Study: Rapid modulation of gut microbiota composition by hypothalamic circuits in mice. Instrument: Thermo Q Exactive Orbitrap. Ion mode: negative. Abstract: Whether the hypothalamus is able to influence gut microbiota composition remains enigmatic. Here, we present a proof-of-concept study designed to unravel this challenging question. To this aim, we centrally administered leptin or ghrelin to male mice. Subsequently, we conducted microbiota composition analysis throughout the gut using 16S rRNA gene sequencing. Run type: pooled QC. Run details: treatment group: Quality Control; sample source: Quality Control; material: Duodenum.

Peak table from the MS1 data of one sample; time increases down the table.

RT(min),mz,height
0.29,104.9550,5.3e4
0.29,146.9840,2.1e4
0.35,152.8848,7.2e4
0.35,110.0260,3.6e4
0.35,137.0117,2.3e4
0.40,205.0368,2.1e4
0.40,177.0425,2.0e4
0.46,73.9708,2.5e4
0.46,109.0169,2.4e4
0.46,164.8919,2.2e4
0.46,154.9326,2.2e4
0.46,90.9848,1.8e4
0.46,204.0422,1.7e4
0.46,101.0256,1.7e4
0.46,146.9749,1.7e4
0.51,61.9901,4.4e4
0.51,278.8570,2.8e4
0.51,237.8613,2.3e4
0.51,353.2001,1.8e4
0.56,182.9239,5.9e4
0.56,132.9555,4.8e4
0.56,146.9627,4.0e4
0.56,92.0107,3.0e4
0.56,120.0216,2.4e4
0.56,137.8930,2.1e4
0.56,182.9662,2.0e4
0.56,165.0568,2.0e4
0.56,213.9115,1.5e4
0.62,90.9814,1.4e5
0.62,137.0004,5.6e4
0.62,84.0207,3.0e4
0.62,187.0263,1.8e4
0.62,94.9726,1.7e4
0.67,132.9931,6.3e5
0.67,193.0876,2.3e4
0.67,91.0222,2.1e4
0.67,157.0129,1.9e4
0.67,187.0622,1.9e4
0.73,91.0276,1.4e5
0.78,405.1952,1.7e5
0.78,93.0101,1.0e5
0.78,119.0363,1.6e4
0.83,309.1738,5.4e5
0.89,279.2329,7.0e5
0.89,389.2005,5.6e5
0.89,347.1866,2.8e5
0.89,325.2386,2.0e5
0.89,333.1710,1.6e5
0.89,283.2643,9.1e4
0.89,209.0668,6.8e4
0.95,219.0311,5.4e5
0.95,375.2756,4.4e5
0.95,393.1929,3.4e5
0.95,377.1983,3.3e5
0.95,391.1787,2.8e5
0.95,363.1817,2.0e5
0.95,327.2184,2.0e5
0.95,407.2111,1.3e5
0.95,365.1978,1.1e5
0.95,416.2654,6.0e4
1.00,117.0571,3.1e5
1.00,349.2408,2.9e5
1.00,187.0985,2.3e5
1.00,131.0726,2.2e5
1.00,159.0674,1.9e5
1.00,158.0833,1.5e5
1.00,395.2084,1.4e5
1.00,79.9566,1.1e5
1.00,112.9912,9.5e4
1.00,158.9921,8.3e4
1.00,142.0520,8.1e4
1.00,79.9553,7.4e4
1.00,91.0162,4.9e4
1.00,381.1924,4.2e4
1.06,96.0099,2.9e5
1.06,510.2524,2.8e5
1.06,166.0155,2.2e5
1.06,90.9805,1.2e5
1.06,323.1282,1.1e5
1.06,91.0113,6.1e4
1.06,91.0136,4.1e4
1.12,313.0994,5.1e5
1.12,315.0965,1.7e5
1.12,139.0049,1.4e5
1.12,126.0210,9.6e4
1.12,92.9755,6.7e4
1.12,84.9437,4.6e4
1.17,138.0209,5.5e5
1.17,148.0450,4.0e5
1.17,121.0057,3.6e5
1.17,185.0828,3.3e5
1.17,233.1551,1.5e5
1.17,187.1349,1.0e5
1.17,137.0004,9.6e4
1.17,156.0063,8.8e4
1.17,129.0319,8.6e4
1.17,69.0094,7.5e4
1.17,153.0317,6.8e4
1.17,388.9693,4.4e4
1.17,133.9930,3.7e4
